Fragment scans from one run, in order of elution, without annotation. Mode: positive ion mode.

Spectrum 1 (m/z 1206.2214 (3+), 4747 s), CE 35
strong (>30%): 1935.2350 1970.2516
medium (5-30%): 1889.9763 1916.9408 1932.6720 1943.8275 1952.1418 1956.5104 1960.9563 1964.4987 1969.6052 1975.0203 1983.4213 1987.7029 1991.8234 1992.6707 1993.6014 1998.4636

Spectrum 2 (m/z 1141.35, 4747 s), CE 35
strong (>30%): 844.5963 1065.1110
medium (5-30%): 649.0385 658.1172 850.0623 968.4742 1020.0392 1081.9021
weak (<5%): 1125.5203

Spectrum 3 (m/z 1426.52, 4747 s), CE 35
strong (>30%): 743.2294 1185.2876 1312.5876

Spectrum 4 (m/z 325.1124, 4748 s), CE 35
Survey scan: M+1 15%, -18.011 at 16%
strong (>30%): 268.2220 269.2430 288.9033 307.2425
medium (5-30%): 162.8780 171.1654 222.9951 253.0490 270.9954 286.2835
weak (<5%): 108.9618 199.1481 209.1289 216.9354 235.1829 258.7109 265.0342 279.1497

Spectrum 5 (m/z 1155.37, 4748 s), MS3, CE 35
strong (>30%): 312.0735 550.8798
medium (5-30%): 485.2655

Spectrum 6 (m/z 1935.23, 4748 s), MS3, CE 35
strong (>30%): 1846.2646 1851.2729 1889.6077 1897.4124 1903.0454 1907.4927 1919.3044 1924.3540 1927.1606
medium (5-30%): 1739.0415 1856.0581 1898.9824 1902.3193 1903.8992 1904.7297 1911.1628 1912.9548 1929.9758

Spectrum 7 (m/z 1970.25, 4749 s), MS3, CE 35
strong (>30%): 1883.1750 1941.8154 1951.0627 1961.6736 1963.7000
medium (5-30%): 1833.9004 1839.0325 1857.1392 1882.3608 1895.3545 1897.7542 1914.7839 1926.2002 1928.2126 1929.7898 1931.0559 1943.9810 1965.6599

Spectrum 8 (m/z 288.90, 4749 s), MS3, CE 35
strong (>30%): 162.9722 222.7992 253.0298 270.9655
medium (5-30%): 180.7544 193.0748

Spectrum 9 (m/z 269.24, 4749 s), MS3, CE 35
strong (>30%): 212.0591 213.1215
weak (<5%): 93.2762

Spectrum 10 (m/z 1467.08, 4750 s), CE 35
strong (>30%): 876.3757 1409.8242 1425.5613

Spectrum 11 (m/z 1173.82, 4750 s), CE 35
strong (>30%): 744.1726 999.5090 1022.4038 1028.3273 1155.5659
medium (5-30%): 513.4313 749.3328 903.6346 928.4226 978.4382 983.3658 1101.1807 1156.2209 1156.9414

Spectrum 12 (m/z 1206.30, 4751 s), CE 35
strong (>30%): 1158.4689 1187.9150
medium (5-30%): 660.3143 899.2600 971.0009 990.2161 1008.5082 1014.2770 1046.9622 1102.5448 1131.9453 1189.3358
weak (<5%): 1088.6877 1154.7284 1192.6611

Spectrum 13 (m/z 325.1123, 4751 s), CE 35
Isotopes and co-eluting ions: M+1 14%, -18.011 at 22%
strong (>30%): 268.1353 269.2688 288.8086
medium (5-30%): 162.8150 253.0376 258.9071 271.0054 306.9414
weak (<5%): 142.9831 144.9372 216.7720 223.0466 225.2110 229.0104 247.1530 258.0865 265.2388 286.1603

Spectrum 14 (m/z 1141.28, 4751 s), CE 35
strong (>30%): 822.5544 945.6608 1072.2766 1122.9779 1129.1282
medium (5-30%): 575.1383 636.6858 644.0957 987.7866 1118.7737

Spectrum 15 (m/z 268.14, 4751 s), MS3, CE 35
strong (>30%): 212.0780
medium (5-30%): 252.1446
weak (<5%): 166.2219 183.9667

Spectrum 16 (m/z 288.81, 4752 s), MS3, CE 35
strong (>30%): 271.0797

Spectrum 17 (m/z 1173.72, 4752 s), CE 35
strong (>30%): 1155.4144
medium (5-30%): 795.0642 863.7891 936.1451 993.3447 999.4326 1016.2974 1103.2644 1126.2952 1137.6265
weak (<5%): 361.3387 401.3665 459.9792 468.5416 946.6984 994.1271 1136.7379 1156.2266

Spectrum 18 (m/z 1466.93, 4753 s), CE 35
strong (>30%): 929.6184
medium (5-30%): 1423.6954 1449.2921 1452.8004

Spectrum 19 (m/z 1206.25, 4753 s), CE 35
strong (>30%): 1187.8490
medium (5-30%): 921.2917 1014.6449 1058.4824 1076.2092 1145.8541 1158.5200 1182.0828 1182.9208 1184.2990 1189.3270
weak (<5%): 513.0941 543.4553 637.3759 827.5872 972.1812 1007.4502 1023.1780

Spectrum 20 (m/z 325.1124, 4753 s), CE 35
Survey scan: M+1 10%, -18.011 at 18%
strong (>30%): 268.2358 269.3127 288.8913
medium (5-30%): 144.8965 163.0220 253.0460 258.8661 271.0963 307.1402
weak (<5%): 107.0415 183.9329 205.1266 212.1008 212.9323 223.2850 240.9540 247.1200 282.3410

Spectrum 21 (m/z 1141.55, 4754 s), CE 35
strong (>30%): 1123.0369
medium (5-30%): 1091.2271 1120.0034
weak (<5%): 385.2368 798.7614 817.4745 934.5424 950.2504 953.9441 956.1935 959.9724 962.3074 974.3357 1084.2632 1093.2820 1117.5430 1119.2861 1123.9431

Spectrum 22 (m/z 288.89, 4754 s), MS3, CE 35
strong (>30%): 271.2031

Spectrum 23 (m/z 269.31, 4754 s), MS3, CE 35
strong (>30%): 212.1956 213.1613
medium (5-30%): 253.4103
weak (<5%): 95.0337 121.1707 185.0741

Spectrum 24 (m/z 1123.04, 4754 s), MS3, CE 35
strong (>30%): 664.8951

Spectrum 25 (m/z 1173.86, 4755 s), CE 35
strong (>30%): 1126.0597 1155.4581
medium (5-30%): 513.4540 654.5397 974.5874 993.3429 996.1907 1149.7875 1151.9932 1153.4724
weak (<5%): 669.2951 681.5955 750.4752

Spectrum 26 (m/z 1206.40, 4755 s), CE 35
strong (>30%): 1187.8662
medium (5-30%): 958.4828 1049.3875 1158.5558 1182.2628 1184.5297
weak (<5%): 547.0391 834.3262 849.9954 866.3542 867.3186 1008.4419 1035.5558 1064.4807 1182.8734 1188.9054 1189.6418 1199.0726

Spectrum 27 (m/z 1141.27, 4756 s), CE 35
strong (>30%): 1016.9255 1088.9507 1089.9172 1123.3528
medium (5-30%): 527.3348 632.5332 741.4286 782.3497 906.5396
weak (<5%): 450.1198 637.0507

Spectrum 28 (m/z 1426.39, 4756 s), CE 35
strong (>30%): 681.4220 691.2625 1183.5674

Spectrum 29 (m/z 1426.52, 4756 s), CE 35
strong (>30%): 455.3831

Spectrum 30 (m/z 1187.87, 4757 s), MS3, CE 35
strong (>30%): 905.8318

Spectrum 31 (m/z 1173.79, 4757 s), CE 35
strong (>30%): 1155.3254
medium (5-30%): 749.2407 1156.5822
weak (<5%): 675.0437

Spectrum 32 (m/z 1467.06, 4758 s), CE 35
strong (>30%): 597.1128 753.3143 1098.6370 1254.7931 1423.5804

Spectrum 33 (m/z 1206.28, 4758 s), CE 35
strong (>30%): 1122.0907 1187.8878
medium (5-30%): 660.6007 690.6620 794.4398 1058.3088 1076.3062 1109.2537 1116.9172 1154.1741 1157.5240 1175.4636 1178.1537 1192.0912
weak (<5%): 359.7322 816.6377 993.5959 1188.9508

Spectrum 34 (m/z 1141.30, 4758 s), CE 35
strong (>30%): 856.9045 1122.2385 1123.1942
medium (5-30%): 768.2195 844.2794 966.6981 1055.7572 1065.0027 1068.1816 1098.0330
weak (<5%): 832.4899 927.6381

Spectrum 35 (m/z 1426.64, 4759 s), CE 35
strong (>30%): 715.3633 1037.3308 1188.6239 1403.2590

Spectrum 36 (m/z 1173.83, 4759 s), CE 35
strong (>30%): 1155.4387
medium (5-30%): 713.4835 888.8661 960.3027 987.1412 1016.0591 1028.1528 1044.1047 1073.3866 1105.6176 1107.1489 1126.2074
weak (<5%): 886.6166 908.1141 954.2953 1010.0989 1010.8628 1159.1884

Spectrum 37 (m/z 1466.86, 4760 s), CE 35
strong (>30%): 469.0831 847.2954 907.8319

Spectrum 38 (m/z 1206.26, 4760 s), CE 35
strong (>30%): 1058.2177 1082.2998 1099.9150 1100.5778 1187.7946
medium (5-30%): 749.6283 897.1775 1047.1504 1096.8766 1146.0122 1149.0452

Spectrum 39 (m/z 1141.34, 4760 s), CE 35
strong (>30%): 1065.2577 1122.9189 1129.1743
medium (5-30%): 1123.8142

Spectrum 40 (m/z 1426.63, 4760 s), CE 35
strong (>30%): 431.3085 921.2924 1255.3075
medium (5-30%): 873.6202

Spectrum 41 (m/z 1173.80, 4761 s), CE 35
strong (>30%): 1155.4602
medium (5-30%): 781.8632 861.2924 948.6362 954.1316 960.3142 1022.2222 1103.3599 1125.9812 1149.9181 1156.6171 1158.9927
weak (<5%): 846.4918 981.7030 1071.7511 1105.6746 1120.2251 1151.8540

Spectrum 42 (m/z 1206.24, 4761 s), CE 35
strong (>30%): 1187.8418
medium (5-30%): 593.3016 862.4653 923.8922 994.3600 1020.1995 1129.6471 1158.3396 1184.3450
weak (<5%): 968.9073 1095.0056 1159.8125

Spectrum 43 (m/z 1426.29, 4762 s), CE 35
strong (>30%): 949.4675 1295.8059
medium (5-30%): 1097.5715

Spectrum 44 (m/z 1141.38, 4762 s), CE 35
strong (>30%): 1123.0953
medium (5-30%): 852.9535 915.1206 974.7131 1089.8867 1108.3870 1117.2795
weak (<5%): 530.3369 601.1958 632.3665 912.0171 913.7910 1123.7969 1127.9750

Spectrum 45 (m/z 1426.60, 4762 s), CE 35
strong (>30%): 877.0531

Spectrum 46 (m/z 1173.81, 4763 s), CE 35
strong (>30%): 1015.6310 1126.2477
medium (5-30%): 450.3765 528.3625 660.2935 862.7693 875.6974 907.5045 1014.6836 1054.8184 1149.7590 1156.1356

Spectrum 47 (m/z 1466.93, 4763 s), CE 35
strong (>30%): 673.5077 945.4244 1034.4143 1420.1276

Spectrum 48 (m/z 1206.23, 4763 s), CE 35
strong (>30%): 1187.9683
medium (5-30%): 400.0506 832.4027

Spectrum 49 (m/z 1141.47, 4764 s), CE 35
strong (>30%): 900.4342 1123.0317
medium (5-30%): 962.2886 1123.9924 1125.3936
weak (<5%): 432.4593 557.7195 735.1490

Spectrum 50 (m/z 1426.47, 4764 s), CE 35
strong (>30%): 782.5327 790.4729 1078.7765 1167.2871 1399.6379

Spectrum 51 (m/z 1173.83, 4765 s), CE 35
strong (>30%): 1155.5303
medium (5-30%): 825.7505 1028.2063 1122.5238 1126.2214 1149.8816 1151.8745 1157.2848
weak (<5%): 872.1014 987.0957 1004.0405 1004.7826 1022.2815 1023.3231 1127.1169

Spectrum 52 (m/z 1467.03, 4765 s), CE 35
strong (>30%): 882.5679 1416.8535

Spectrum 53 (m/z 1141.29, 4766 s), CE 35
strong (>30%): 945.6328 1123.0613
medium (5-30%): 897.5677 1073.4436 1110.5638

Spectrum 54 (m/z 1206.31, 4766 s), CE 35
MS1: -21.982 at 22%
strong (>30%): 1158.1399 1188.2596
medium (5-30%): 567.6318 873.7787 941.6855 1080.5880 1108.4843

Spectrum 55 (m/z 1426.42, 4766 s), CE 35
strong (>30%): 1233.3925 1234.0159 1266.0454
medium (5-30%): 770.8369 1397.1797

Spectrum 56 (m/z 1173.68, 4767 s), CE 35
strong (>30%): 1155.2963
medium (5-30%): 518.8743 967.6610
weak (<5%): 758.7159 1108.6985

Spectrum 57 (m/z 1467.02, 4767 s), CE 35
strong (>30%): 1450.0289

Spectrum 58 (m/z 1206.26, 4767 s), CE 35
strong (>30%): 1053.2947 1184.2150 1188.4165
medium (5-30%): 421.2089

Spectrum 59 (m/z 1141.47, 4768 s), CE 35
strong (>30%): 1122.9885
medium (5-30%): 660.7107 862.4977 868.8945 906.3402 941.6309 1051.9038 1093.7542 1098.1482 1124.2384
weak (<5%): 614.4200 776.9939 816.5271 882.3590 957.7935 989.6230 1124.8728

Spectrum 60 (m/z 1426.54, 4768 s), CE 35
strong (>30%): 1150.0701 1372.4313

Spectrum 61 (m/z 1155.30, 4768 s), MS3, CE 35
strong (>30%): 685.6060 836.4058

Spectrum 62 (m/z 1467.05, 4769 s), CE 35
strong (>30%): 1224.9282
medium (5-30%): 1420.6688

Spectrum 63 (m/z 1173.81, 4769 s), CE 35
strong (>30%): 1022.3181 1149.8335 1151.9221 1155.5630
medium (5-30%): 911.5261 912.6028 920.3280 942.3680 954.1578 1016.4364 1028.1616 1035.2034 1046.6143 1125.9343 1126.8005 1136.0599 1140.0300 1156.1656

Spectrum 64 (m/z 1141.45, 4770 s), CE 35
strong (>30%): 968.1958 1093.5789 1123.0477
medium (5-30%): 912.1533 1019.9218 1123.9065
weak (<5%): 547.1436

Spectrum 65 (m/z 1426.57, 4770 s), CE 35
strong (>30%): 881.9188 1249.2896 1407.8534
medium (5-30%): 969.8909 980.0814

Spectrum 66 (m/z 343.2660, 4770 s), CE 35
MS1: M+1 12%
strong (>30%): 325.2465
weak (<5%): 233.2395 247.1869 307.1617

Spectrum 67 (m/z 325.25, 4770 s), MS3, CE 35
strong (>30%): 247.2859 307.2762
medium (5-30%): 109.0279 122.6476 145.0051 151.2164 154.9633 183.1591 197.1644 209.4496 211.1001 225.3735 243.3145 257.5908 265.4109 269.3617 279.4072 289.2398

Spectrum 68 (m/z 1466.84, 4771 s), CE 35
strong (>30%): 1112.4729 1444.4420
medium (5-30%): 898.8162 1247.2502

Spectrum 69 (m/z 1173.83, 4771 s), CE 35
strong (>30%): 626.4689 1041.1256 1126.2039 1155.6985
medium (5-30%): 456.5258 548.4633 560.2085 582.5052 601.1490 643.3013 739.4932 771.5627 920.5118 1047.2650 1132.2552 1161.6691

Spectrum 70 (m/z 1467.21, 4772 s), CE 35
strong (>30%): 902.3705 946.5345 1175.2990 1348.9142
medium (5-30%): 1009.8915

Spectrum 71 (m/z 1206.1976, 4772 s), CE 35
strong (>30%): 959.4542
medium (5-30%): 454.2495 791.6146 805.4818

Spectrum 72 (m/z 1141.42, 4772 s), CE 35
strong (>30%): 745.8364 1123.1123
medium (5-30%): 316.2873 660.2352 668.3413 723.3885 783.4914 974.1492 1084.8807 1090.0820 1093.7822
weak (<5%): 358.9297 571.2535 585.7750 757.6427 1095.3506 1096.5820

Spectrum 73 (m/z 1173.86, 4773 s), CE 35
strong (>30%): 468.2582 1016.6899 1044.5784 1126.2351 1126.9683 1151.7629 1155.2698
medium (5-30%): 743.4539 808.5045 888.7922 974.1064 1076.2571 1096.8145 1157.4022

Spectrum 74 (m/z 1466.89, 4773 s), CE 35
strong (>30%): 403.6494 541.5200 1424.4103 1447.7583

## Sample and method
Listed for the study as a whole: food metagenome, blank sample
Instrument: LTQ-FT (Thermo Fisher Scientific)
This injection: organism: food metagenome; food: Honey
Study: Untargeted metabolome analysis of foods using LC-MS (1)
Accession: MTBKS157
